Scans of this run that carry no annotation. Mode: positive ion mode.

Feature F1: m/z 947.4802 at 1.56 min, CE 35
947.4839  100% / 155.0813  20% / 755.8701  16% / 129.1020  14% / 127.0865  14% / 171.0762  12% / 143.0815  9% / 756.0328  8% / 115.0866  8% / 396.1843  8% / 930.1744  7% / 351.2146  7% / 204.9520  7% / 242.1140  6%

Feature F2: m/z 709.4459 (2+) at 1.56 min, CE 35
133.0856  100% / 173.4616  100% / 177.1120  42% / 221.1382  25% / 171.0759  19% / 173.4531  19% / 129.1020  18% / 155.0812  16% / 199.1250  16% / 226.1176  14% / 127.0864  11% / 169.1335  11% / 243.1516  11% / 309.1919  10%

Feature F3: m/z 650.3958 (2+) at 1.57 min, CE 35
173.4611  100% / 133.0857  89% / 177.1119  29% / 287.1486  15% / 283.1756  14% / 239.1486  13% / 327.2013  10% / 459.2790  9% / 1045.5980  8% / 371.2280  8% / 1001.5801  7% / 155.0704  7% / 268.1283  7% / 331.1748  7%

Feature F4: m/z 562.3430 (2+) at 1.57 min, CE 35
133.0857  100% / 177.1120  35% / 173.4557  33% / 545.3170  25% / 173.4653  20% / 283.1749  19% / 239.1485  17% / 155.0703  15% / 371.2287  14% / 195.1225  14% / 111.0438  14% / 287.1484  13% / 375.2019  12% / 331.1751  12%

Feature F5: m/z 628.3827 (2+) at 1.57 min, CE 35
133.0857  100% / 173.4637  67% / 173.4542  33% / 177.1121  28% / 134.0891  18% / 155.0815  18% / 195.1225  18% / 371.2288  16% / 934.5230  15% / 127.0865  13% / 221.1383  13% / 155.0699  13% / 137.0592  13% / 239.1490  12%

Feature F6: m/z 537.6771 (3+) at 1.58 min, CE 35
173.4595  100% / 177.1120  26% / 199.1253  12% / 221.1387  11% / 226.1176  7% / 1399.8752  7% / 1309.0002  6% / 466.1923  6% / 385.4184  5% / 432.3363  5% / 374.5549  5% / 201.7292  5% / 217.4314  4% / 153.3899  4%

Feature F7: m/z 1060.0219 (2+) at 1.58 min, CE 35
173.4592  100% / 1052.0222  24% / 1675.8201  24% / 171.0762  23% / 1051.5226  22% / 1028.5178  19% / 777.9106  17% / 1054.9607  17% / 1521.4918  17% / 996.4945  16% / 226.1188  15% / 592.3145  15% / 1134.3268  15% / 1111.6344  15%

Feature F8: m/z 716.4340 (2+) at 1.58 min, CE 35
173.4605  100% / 133.0856  55% / 283.1750  13% / 177.1124  12% / 327.2011  12% / 637.3214  10% / 127.0862  10% / 949.3994  9% / 482.8632  9% / 717.9537  9% / 947.9421  9% / 406.5812  9% / 129.1017  9% / 417.0405  8%

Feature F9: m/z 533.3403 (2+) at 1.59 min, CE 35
133.0856  100% / 173.4576  86% / 177.1120  55% / 221.1384  27% / 199.1249  16% / 173.4670  16% / 283.1745  14% / 828.5132  10% / 243.1520  10% / 348.6144  9% / 228.4139  9% / 237.1321  9% / 155.0813  9% / 196.1093  8%

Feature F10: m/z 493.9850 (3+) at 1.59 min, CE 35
133.0857  100% / 177.1120  47% / 173.4641  31% / 147.3588  28% / 221.1383  22% / 199.1251  20% / 173.4545  19% / 283.1758  16% / 127.0863  12% / 155.0987  12% / 147.3483  10% / 243.1518  9% / 147.3687  9% / 1455.6621  9%

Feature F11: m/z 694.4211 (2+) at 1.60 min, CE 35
133.0857  100% / 173.4605  93% / 177.1120  34% / 677.3872  33% / 239.1490  28% / 226.1183  20% / 127.0864  20% / 327.2010  19% / 375.2019  19% / 155.0813  19% / 155.0700  18% / 283.1747  18% / 296.1249  16% / 371.2281  15%

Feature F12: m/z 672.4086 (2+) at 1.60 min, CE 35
133.0857  100% / 173.4599  85% / 177.1119  31% / 459.2801  24% / 239.1489  22% / 283.1748  18% / 327.2013  16% / 655.3783  15% / 221.1382  15% / 155.0814  14% / 195.1224  13% / 415.2546  13% / 287.1484  13% / 371.2289  12%

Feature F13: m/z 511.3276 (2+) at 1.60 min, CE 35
133.0856  100% / 173.4594  66% / 177.1119  46% / 147.3610  27% / 221.1380  25% / 155.0813  23% / 147.3503  19% / 226.1179  18% / 127.0864  18% / 511.3298  15% / 199.1248  15% / 414.1981  15% / 129.1019  14% / 171.0758  14%

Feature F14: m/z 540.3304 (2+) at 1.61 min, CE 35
133.0856  100% / 327.2011  76% / 173.4625  65% / 177.1118  41% / 241.2158  32% / 239.1486  24% / 523.3015  20% / 155.0813  19% / 287.1484  18% / 283.1751  17% / 127.0864  17% / 195.1222  16% / 111.0439  14% / 523.4210  13%

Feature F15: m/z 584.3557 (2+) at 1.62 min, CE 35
173.4585  100% / 133.0856  44% / 371.2275  29% / 177.1119  17% / 241.2150  11% / 195.1229  10% / 283.1742  10% / 1115.5709  9% / 364.3412  9% / 406.1461  8% / 828.4339  8% / 414.2016  8% / 247.2622  8% / 183.0760  7%

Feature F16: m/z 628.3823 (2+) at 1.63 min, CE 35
173.4626  100% / 133.0855  59% / 415.2534  23% / 173.4528  20% / 177.1120  20% / 1145.8389  14% / 448.3049  13% / 878.6862  12% / 669.1353  12% / 511.1630  12% / 812.4898  12% / 385.2344  11% / 129.1019  11% / 185.9223  11%

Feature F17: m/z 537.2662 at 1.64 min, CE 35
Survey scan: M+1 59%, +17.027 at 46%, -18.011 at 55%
242.1498  100% / 89.0594  92% / 129.1022  90% / 339.2033  78% / 86.0600  78% / 296.1236  73% / 155.0811  72% / 133.0855  63% / 72.0806  52% / 519.2560  52% / 127.0864  45% / 212.1388  43% / 112.0757  43% / 317.0525  43%

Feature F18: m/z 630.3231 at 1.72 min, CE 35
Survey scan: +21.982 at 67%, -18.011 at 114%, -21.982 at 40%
630.3232  100% / 86.0963  10% / 129.1022  9% / 227.1018  8% / 155.0818  7% / 120.8708  7% / 507.4109  6% / 117.9911  6% / 338.1297  6% / 86.0600  6% / 135.1198  6% / 201.9010  6% / 89.0596  5%

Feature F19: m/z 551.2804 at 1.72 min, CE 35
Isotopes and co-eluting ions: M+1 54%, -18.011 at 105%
551.2845  100% / 155.0815  7% / 100.0867  6% / 127.0865  6% / 129.1021  4% / 169.1331  4% / 86.0601  4% / 130.0973  3% / 86.0963  3% / 136.0764  3% / 183.1496  3% / 128.0704  2% / 226.1187  2% / 133.0858  2%

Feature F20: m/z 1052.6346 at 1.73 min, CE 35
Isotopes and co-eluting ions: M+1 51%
133.0856  100% / 105.0697  69% / 406.2225  65% / 717.0630  57% / 121.0645  57% / 269.1537  56% / 455.4471  56% / 703.9673  52% / 364.3337  50% / 225.1263  45% / 326.2740  44% / 286.2459  44% / 125.8643  37% / 123.8319  36%

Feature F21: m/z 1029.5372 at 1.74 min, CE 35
1029.5345  100% / 315.2447  8% / 428.2061  8% / 683.2476  8% / 666.9630  7% / 155.0020  7% / 392.1915  6% / 140.0056  6% / 128.0581  5% / 115.0566  4%

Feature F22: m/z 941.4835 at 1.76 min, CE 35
941.4850  100% / 724.1268  6% / 373.7214  5% / 458.0811  5% / 316.2522  5% / 603.3239  5% / 153.1236  4% / 206.1833  4% / 125.1071  4% / 105.1107  3% / 114.9441  3%

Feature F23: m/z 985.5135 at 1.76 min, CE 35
985.5113  100% / 391.2645  7% / 302.3072  6% / 280.3465  6% / 202.9903  6% / 166.8674  5% / 184.7883  5% / 177.8305  5%

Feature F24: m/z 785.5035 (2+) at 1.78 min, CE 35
227.2005  100% / 133.0857  14% / 173.4573  7% / 228.2038  5% / 177.1120  4% / 375.2018  4% / 147.3528  3% / 1326.7900  3% / 147.3637  3%

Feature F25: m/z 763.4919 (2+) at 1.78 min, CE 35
227.2005  100% / 133.0857  16% / 173.4569  10% / 228.2040  8% / 177.1120  6% / 1282.7573  4% / 1265.7312  4% / 173.4658  3%

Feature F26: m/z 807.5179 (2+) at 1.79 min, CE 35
227.2005  100% / 173.4569  11% / 228.2037  6% / 177.1119  5% / 1370.8097  3% / 173.4664  3%

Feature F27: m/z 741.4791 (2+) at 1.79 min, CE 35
227.2005  100% / 133.0857  16% / 228.2039  6% / 177.1120  5% / 1238.7303  4% / 173.4631  4% / 1221.7068  3% / 331.1756  3% / 283.1754  3%

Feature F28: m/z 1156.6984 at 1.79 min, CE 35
225.1273  100% / 373.2167  88% / 1156.6971  80% / 133.0859  63% / 566.4158  43% / 606.0471  36% / 327.8619  33% / 147.0801  33% / 559.0397  33% / 215.1904  33% / 193.1617  29% / 134.9320  26% / 131.0851  25%

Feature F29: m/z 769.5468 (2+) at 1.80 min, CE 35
133.0857  100% / 177.1119  38% / 173.4607  36% / 221.1381  27% / 147.3596  16% / 341.3422  16% / 199.1248  15% / 385.3684  14% / 761.5335  14% / 227.2002  13% / 353.2169  12% / 761.0305  11% / 131.0699  10% / 1212.8712  10%

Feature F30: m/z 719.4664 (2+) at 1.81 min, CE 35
227.2005  100% / 133.0856  14% / 173.4627  11% / 228.2040  7% / 177.1119  6% / 147.3559  5% / 1194.7068  5% / 1177.6722  4% / 375.2010  3% / 147.3663  3% / 147.3469  3%

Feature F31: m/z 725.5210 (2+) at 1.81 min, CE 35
133.0857  100% / 177.1120  47% / 173.4579  45% / 221.1382  34% / 341.3415  19% / 199.1250  13% / 243.1514  13% / 265.1642  12% / 309.1908  12% / 385.3667  11% / 725.5224  11% / 353.2166  11% / 131.0700  10% / 1037.7671  8%

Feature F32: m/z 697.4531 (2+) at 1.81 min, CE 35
227.2005  100% / 133.0856  15% / 177.1120  6% / 1133.6530  6% / 228.2038  4% / 1150.6797  4% / 173.4643  4% / 331.1750  4% / 173.4548  3% / 287.1488  3%

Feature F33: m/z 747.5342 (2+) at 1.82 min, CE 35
133.0856  100% / 177.1120  52% / 173.4597  41% / 221.1382  25% / 341.3420  20% / 147.3636  14% / 147.3545  10% / 134.0894  10% / 916.5703  10% / 385.3671  10% / 309.1899  9% / 243.1506  8% / 229.6511  8% / 1212.8746  8%

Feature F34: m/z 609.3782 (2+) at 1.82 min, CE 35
227.2003  100% / 173.4580  53% / 1096.6616  43% / 133.0856  32% / 225.1271  16% / 177.1118  14% / 373.2170  10% / 992.6030  10% / 1079.6370  7% / 228.2023  6% / 121.0646  6% / 311.1245  6% / 169.6462  6% / 287.1486  6%

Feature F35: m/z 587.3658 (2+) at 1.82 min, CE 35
173.4589  100% / 227.2004  96% / 1052.6343  94% / 133.0857  60% / 225.1271  31% / 147.0802  20% / 177.1122  18% / 121.0644  17% / 1035.6088  17% / 269.1527  16% / 1053.6401  14% / 131.0854  13% / 251.1426  13% / 913.5282  13%

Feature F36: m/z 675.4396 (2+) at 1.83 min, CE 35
227.2004  100% / 133.0856  20% / 173.4574  13% / 1089.6271  8% / 147.3552  6% / 228.2038  6% / 177.1118  6% / 147.3445  4% / 1228.7440  4% / 147.3644  4% / 147.3742  4% / 225.1267  3% / 243.1230  3% / 375.2006  3%

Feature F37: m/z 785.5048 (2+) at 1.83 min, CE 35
227.2004  100% / 133.0856  19% / 688.5209  13% / 228.2037  7% / 173.4584  6% / 177.1118  5% / 1326.7797  4%

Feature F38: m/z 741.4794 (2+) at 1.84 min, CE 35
227.2005  100% / 133.0857  16% / 228.2037  7% / 644.4952  5% / 1238.7339  5% / 173.4557  4% / 331.1748  4% / 1221.7018  4% / 177.1120  4% / 287.1493  3%

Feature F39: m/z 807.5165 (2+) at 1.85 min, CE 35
227.2005  100% / 173.4590  8% / 228.2038  5% / 177.1119  5% / 1370.8143  4% / 419.2282  3%

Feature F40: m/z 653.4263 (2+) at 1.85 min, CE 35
227.2005  100% / 173.4621  21% / 133.0857  16% / 1184.7146  8% / 1045.6000  8% / 177.1120  6% / 228.2039  5% / 287.1490  5% / 1062.6293  5% / 221.1386  4% / 225.1269  3%

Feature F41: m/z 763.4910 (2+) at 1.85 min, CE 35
227.2005  100% / 228.2039  17% / 133.0857  14% / 177.1119  6% / 1282.7598  4% / 173.4552  4% / 173.4645  4% / 283.1749  3%

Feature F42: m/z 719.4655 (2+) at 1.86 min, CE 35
227.2004  100% / 133.0856  15% / 173.4613  15% / 228.2039  6% / 1177.6782  6% / 719.4708  5% / 177.1119  4% / 375.2036  4% / 239.1489  3%

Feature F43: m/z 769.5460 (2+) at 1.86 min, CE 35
133.0856  100% / 173.4589  76% / 177.1119  41% / 147.3524  32% / 147.3635  27% / 221.1389  23% / 761.0333  18% / 769.5452  17% / 265.1637  15% / 289.3042  13% / 341.3406  13% / 147.3734  13% / 1251.7135  12% / 574.9325  12%

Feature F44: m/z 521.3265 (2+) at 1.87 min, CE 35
105.0696  100% / 920.5554  29% / 173.4619  27% / 133.0856  14% / 903.5264  10% / 921.5577  7% / 816.4926  6% / 225.1276  5% / 147.0802  5% / 269.1538  4% / 627.7258  4% / 639.1924  4% / 121.0646  3% / 813.7941  3%

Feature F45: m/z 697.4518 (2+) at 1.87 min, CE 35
227.2003  100% / 173.4586  45% / 133.0857  15% / 1133.6458  8% / 177.1118  6% / 419.2284  5% / 747.6050  4% / 520.3246  4% / 398.2906  4% / 405.6700  4% / 387.9368  4% / 374.5482  4% / 195.2334  3% / 262.5954  3%

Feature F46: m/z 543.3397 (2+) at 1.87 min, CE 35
105.0696  100% / 964.5815  30% / 173.4572  19% / 133.0856  16% / 225.1272  10% / 147.3561  9% / 227.2002  8% / 147.0804  7% / 947.5557  6% / 177.1122  6% / 147.3654  6% / 147.3760  5% / 173.4662  4% / 421.9897  4%

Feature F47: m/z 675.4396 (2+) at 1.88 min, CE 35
227.2004  100% / 133.0857  15% / 173.4556  10% / 173.4651  8% / 1089.6257  7% / 177.1121  7% / 228.2040  5% / 331.1754  5% / 1106.6561  4% / 287.1492  4% / 375.2029  3%

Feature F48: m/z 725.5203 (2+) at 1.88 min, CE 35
133.0857  100% / 173.4637  44% / 177.1120  39% / 173.4543  20% / 221.1380  18% / 341.3424  16% / 917.5772  12% / 1323.8118  10% / 872.5355  9% / 1169.8602  9% / 921.9603  9% / 131.0700  9% / 240.3216  8% / 177.3037  8%

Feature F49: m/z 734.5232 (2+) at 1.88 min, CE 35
734.5265  100% / 133.0856  70% / 717.4993  37% / 177.1119  31% / 173.4600  28% / 221.1381  16% / 147.3636  11% / 147.3528  10% / 283.1749  7% / 227.2009  7% / 1229.8857  6% / 134.0890  5% / 259.2258  5% / 215.1999  5%

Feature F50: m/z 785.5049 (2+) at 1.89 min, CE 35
227.2003  100% / 688.5191  85% / 173.4610  24% / 133.0857  22% / 671.4944  12% / 177.1119  8% / 228.2038  5% / 419.2282  4% / 785.5156  4%

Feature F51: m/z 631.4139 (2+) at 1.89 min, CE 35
227.2004  100% / 173.4626  20% / 133.0856  15% / 1001.5723  8% / 177.1120  7% / 228.2038  5% / 331.1748  5% / 173.4533  4% / 225.1272  4% / 287.1486  4% / 1018.6016  4% / 375.2020  3% / 283.1746  3%

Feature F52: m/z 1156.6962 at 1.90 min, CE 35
227.2004  100% / 133.0854  55% / 807.7885  50% / 671.4642  50% / 343.0284  49% / 726.4252  48% / 529.1104  47% / 555.0039  47% / 599.2637  46% / 407.8948  46% / 225.1265  46% / 177.1109  45% / 202.0752  44% / 221.1052  40%

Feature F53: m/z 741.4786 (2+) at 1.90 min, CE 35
227.2005  100% / 644.4940  57% / 173.4614  21% / 133.0858  18% / 627.4671  8% / 177.1120  8% / 741.4874  6% / 1238.7272  5% / 228.2039  4% / 375.2027  3% / 459.2792  3%

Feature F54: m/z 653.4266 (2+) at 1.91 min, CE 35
227.2002  100% / 173.4599  34% / 133.0855  10% / 1045.5986  9% / 287.1486  6% / 177.1118  5% / 1184.7156  5% / 507.1435  4% / 510.4194  4% / 498.7630  4% / 386.9084  4% / 344.7607  4% / 236.6334  4% / 196.6315  3%

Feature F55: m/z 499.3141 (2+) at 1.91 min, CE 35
105.0696  100% / 876.5296  34% / 173.4604  26% / 133.0856  14% / 147.3534  11% / 147.3640  9% / 877.5330  8% / 147.0802  7% / 859.5027  7% / 225.1271  6% / 121.0646  5% / 106.0730  5% / 615.2421  4% / 269.1544  4%

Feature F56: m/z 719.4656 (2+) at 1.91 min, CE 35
227.2003  100% / 173.4593  37% / 719.4698  19% / 133.0857  16% / 177.1118  10% / 1177.6729  6% / 228.2040  5% / 419.2281  4% / 195.1230  4% / 415.2516  4% / 514.1827  4% / 914.4613  3% / 562.9193  3% / 266.5984  3%

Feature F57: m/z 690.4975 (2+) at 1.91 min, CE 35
690.4995  100% / 673.4727  57% / 133.0856  55% / 173.4562  40% / 177.1119  28% / 173.4658  17% / 221.1380  11% / 215.2004  10% / 547.3338  8% / 493.6157  6% / 487.3978  6% / 313.3105  5% / 761.0000  5% / 658.0653  5%

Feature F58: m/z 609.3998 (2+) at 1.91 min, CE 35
227.2004  100% / 173.4629  16% / 133.0856  13% / 957.5465  9% / 287.1487  5% / 173.4539  5% / 331.1752  4% / 228.2043  4% / 177.1120  4% / 1096.6589  3%

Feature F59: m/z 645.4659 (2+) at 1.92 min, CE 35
629.4453  100% / 133.0854  85% / 177.1115  42% / 173.4556  15% / 117.0906  13% / 221.1375  13% / 215.1998  13% / 259.2256  12% / 503.3037  10% / 173.4648  10% / 131.0700  7% / 283.1745  6% / 221.6399  5% / 265.1637  5%

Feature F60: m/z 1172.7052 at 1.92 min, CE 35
329.1903  100% / 1172.7090  96% / 133.0856  84% / 251.1430  71% / 800.4755  45% / 1059.9498  39% / 250.8119  38% / 131.0850  37% / 149.9293  29%

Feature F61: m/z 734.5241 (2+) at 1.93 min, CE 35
734.5258  100% / 133.0857  45% / 717.4991  44% / 177.1120  28% / 173.4556  26% / 173.4652  19% / 259.2264  11% / 221.1380  10% / 353.2178  6% / 265.1639  6% / 591.3552  6% / 896.6696  5% / 1274.9111  5% / 397.3939  5%

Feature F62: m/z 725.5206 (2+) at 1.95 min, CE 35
133.0857  100% / 645.4973  48% / 177.1119  48% / 173.4613  40% / 628.4974  35% / 147.3608  19% / 629.5012  16% / 221.1379  16% / 725.5201  15% / 717.5067  14% / 265.1639  12% / 207.6385  11% / 341.3416  11% / 646.5006  10%

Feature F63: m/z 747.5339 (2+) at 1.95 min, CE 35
133.0857  100% / 731.5151  93% / 173.4600  69% / 177.1120  47% / 221.1386  21% / 273.2430  14% / 229.2157  12% / 131.0701  9% / 651.4561  9% / 643.4655  8% / 1442.3936  8% / 342.6171  8% / 654.8885  8% / 591.3586  7%

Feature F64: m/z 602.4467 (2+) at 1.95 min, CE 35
585.4205  100% / 602.4473  98% / 133.0857  64% / 177.1120  23% / 459.2800  20% / 173.4638  18% / 221.1381  15% / 147.3569  14% / 215.2003  13% / 259.2267  12% / 173.4543  9% / 117.0907  8% / 147.3476  8% / 283.1746  7%

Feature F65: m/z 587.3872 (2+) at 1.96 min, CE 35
227.2004  100% / 173.4580  36% / 133.0856  21% / 913.5226  11% / 199.1690  10% / 177.1123  9% / 1052.6359  6% / 228.2034  6% / 716.5884  5% / 300.6875  5% / 874.6857  5% / 277.9444  4% / 183.1738  4% / 341.9760  4%

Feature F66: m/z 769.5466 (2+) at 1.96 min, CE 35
133.0857  100% / 173.4630  86% / 672.5228  42% / 177.1120  39% / 689.5217  36% / 173.4539  29% / 221.1381  21% / 688.5157  21% / 769.5464  19% / 341.3414  18% / 265.1643  18% / 1102.0963  15% / 229.6515  15% / 673.5264  15%

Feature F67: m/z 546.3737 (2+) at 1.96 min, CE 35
133.0856  100% / 948.5717  69% / 291.2314  68% / 466.4102  63% / 121.0646  58% / 247.2054  47% / 173.4566  42% / 177.1121  40% / 147.3597  28% / 421.3531  22% / 165.0908  21% / 931.5441  19% / 147.3501  18% / 173.4659  17%

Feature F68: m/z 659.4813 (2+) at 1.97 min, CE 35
133.0856  100% / 173.4604  97% / 643.4631  73% / 177.1119  65% / 117.0908  20% / 221.1386  18% / 273.2418  16% / 265.1644  13% / 131.0699  9% / 916.7598  9% / 706.1279  9% / 825.2983  9% / 473.3588  9% / 665.2663  9%

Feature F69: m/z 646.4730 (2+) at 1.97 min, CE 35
646.4737  100% / 629.4467  77% / 133.0856  46% / 177.1120  31% / 173.4635  28% / 259.2261  14% / 173.4541  12% / 503.3060  11% / 215.2007  11% / 221.1380  9% / 117.0909  9% / 309.1914  6% / 577.7385  6% / 175.0962  5%

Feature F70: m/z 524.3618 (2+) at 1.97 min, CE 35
399.3082  100% / 904.5466  88% / 173.4557  85% / 133.0856  82% / 291.2318  52% / 173.4652  51% / 177.1119  42% / 247.2052  39% / 221.1382  37% / 506.3615  34% / 121.0646  31% / 887.5198  28% / 165.0913  27% / 586.9877  20%

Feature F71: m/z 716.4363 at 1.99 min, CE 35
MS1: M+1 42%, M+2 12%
105.0705  100% / 133.0867  47% / 89.0602  44% / 225.1290  34% / 595.3521  22% / 619.4440  20% / 177.1133  20% / 699.4159  19% / 147.0813  17% / 373.2201  16% / 716.4421  13% / 121.0654  12% / 269.1553  10% / 87.0446  10%

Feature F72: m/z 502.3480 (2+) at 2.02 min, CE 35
422.3844  100% / 133.0857  42% / 121.0645  32% / 860.5204  32% / 377.3266  31% / 173.4604  28% / 177.1121  20% / 165.0909  16% / 247.2055  15% / 147.3589  14% / 291.2314  13% / 843.4897  9% / 195.1227  8% / 221.1384  7%

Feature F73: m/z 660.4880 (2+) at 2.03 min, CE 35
660.4880  100% / 133.0855  69% / 643.4617  58% / 177.1117  30% / 173.4634  16% / 503.3060  11% / 273.2418  10% / 117.0906  10% / 221.1379  10% / 173.4538  7% / 229.2160  6% / 283.1741  5% / 175.0960  4% / 651.9661  4%

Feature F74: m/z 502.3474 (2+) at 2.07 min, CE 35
422.3842  100% / 377.3265  58% / 133.0856  31% / 860.5199  28% / 173.4641  24% / 121.0645  21% / 173.4546  17% / 247.2052  15% / 291.2311  12% / 195.1225  11% / 165.0907  10% / 177.1117  8% / 843.4961  6% / 209.1169  6%

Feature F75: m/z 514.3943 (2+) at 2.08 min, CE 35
497.3687  100% / 133.0857  76% / 173.4579  43% / 514.3949  42% / 371.2285  32% / 177.1119  31% / 221.1383  18% / 227.2007  12% / 259.2265  11% / 230.2471  6% / 767.0909  6% / 134.0889  6% / 453.3425  6% / 215.1997  6%

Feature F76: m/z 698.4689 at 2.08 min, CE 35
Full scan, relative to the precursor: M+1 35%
227.2021  100% / 681.4476  5% / 89.0602  5% / 133.0867  3%

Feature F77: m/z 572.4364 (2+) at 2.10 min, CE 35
555.4097  100% / 133.0857  92% / 572.4362  85% / 177.1120  33% / 173.4584  29% / 415.2548  20% / 221.1382  17% / 229.2161  11% / 273.2424  10% / 283.1756  7% / 131.0700  5% / 117.0907  5% / 195.7802  5% / 134.0892  5%

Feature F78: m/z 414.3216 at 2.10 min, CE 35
351.2531  100% / 277.2159  65% / 125.0184  20% / 78.0800  20% / 336.9669  19% / 184.8572  19% / 280.1531  18%

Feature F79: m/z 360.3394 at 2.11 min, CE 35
324.3622  100% / 360.3391  93% / 186.2215  9% / 184.2057  8% / 83.0854  3%

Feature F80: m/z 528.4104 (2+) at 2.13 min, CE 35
511.3837  100% / 133.0857  50% / 528.4099  45% / 173.4629  34% / 371.2276  21% / 177.1119  19% / 229.2168  10% / 273.2425  10% / 173.4539  9% / 511.4225  6% / 117.0909  5% / 353.2169  5% / 309.1903  5% / 283.1740  5%

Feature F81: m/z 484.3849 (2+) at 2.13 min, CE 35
467.3575  100% / 133.0856  44% / 327.2010  27% / 177.1117  17% / 484.3841  17% / 173.4585  17% / 229.2161  10% / 273.2419  7% / 147.3531  5% / 221.1386  5% / 147.3636  5% / 283.1746  4% / 147.3437  4% / 239.1486  3%

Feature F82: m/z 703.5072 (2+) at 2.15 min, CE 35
173.4579  100% / 133.0857  67% / 227.2006  41% / 177.1118  37% / 228.2038  26% / 221.1378  17% / 1238.3287  10% / 440.2579  10% / 353.2168  9% / 159.1011  9% / 525.0785  9% / 265.1414  8% / 248.9430  8% / 207.2224  8%

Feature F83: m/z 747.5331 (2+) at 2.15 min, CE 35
133.0856  100% / 173.4612  69% / 177.1118  41% / 227.2001  35% / 147.3540  32% / 221.1381  31% / 747.5303  28% / 147.3645  21% / 228.2042  18% / 341.3412  15% / 924.1691  15% / 1004.6227  14% / 739.5229  12% / 147.3443  12%

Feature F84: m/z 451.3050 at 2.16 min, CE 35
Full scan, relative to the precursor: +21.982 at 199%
268.2632  100% / 71.0854  98% / 149.0232  73% / 85.0646  72% / 85.1009  61% / 81.0698  58% / 141.1274  57% / 123.1168  56% / 294.3193  46% / 345.2521  40%

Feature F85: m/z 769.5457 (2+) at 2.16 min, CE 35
133.0856  100% / 173.4623  96% / 177.1119  59% / 769.5426  28% / 221.1387  17% / 536.2991  16% / 808.9316  15% / 892.2099  14% / 946.5945  14% / 177.8889  14% / 288.1152  14% / 552.5272  13% / 150.1525  13% / 324.0238  13%

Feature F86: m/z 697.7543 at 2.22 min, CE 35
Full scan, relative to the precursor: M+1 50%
326.3778  100% / 186.2216  3%

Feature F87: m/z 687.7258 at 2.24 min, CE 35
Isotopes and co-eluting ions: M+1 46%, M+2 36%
326.3778  100%

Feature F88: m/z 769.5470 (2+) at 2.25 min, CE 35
133.0856  100% / 177.1120  48% / 173.4556  29% / 221.1381  28% / 199.1252  21% / 173.4651  20% / 341.3415  18% / 769.5471  17% / 385.3683  12% / 283.1747  12% / 1301.9271  10% / 761.5326  10% / 1300.9280  9% / 1345.9553  9%

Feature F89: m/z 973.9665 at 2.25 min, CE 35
326.3778  100% / 327.3812  7%

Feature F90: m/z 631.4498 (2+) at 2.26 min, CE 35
173.4632  100% / 147.3543  62% / 133.0856  61% / 147.3641  45% / 173.4540  34% / 147.3441  29% / 566.9827  26% / 177.1117  26% / 1037.8295  20% / 205.1767  20% / 247.1836  19% / 176.9467  19% / 147.3748  19% / 142.4167  17%

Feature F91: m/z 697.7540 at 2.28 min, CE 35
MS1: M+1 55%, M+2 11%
326.3778  100%

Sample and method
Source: Homo sapiens
Instrument: Obitrap ID-X Tribrid
This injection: time: 2-10 days (fresh, pre-placement); decomposition stage: Fresh; material: tibial bone; method: reversed-phase C18, positive ESI, lipidomics; clinical group: deceased body donor
Data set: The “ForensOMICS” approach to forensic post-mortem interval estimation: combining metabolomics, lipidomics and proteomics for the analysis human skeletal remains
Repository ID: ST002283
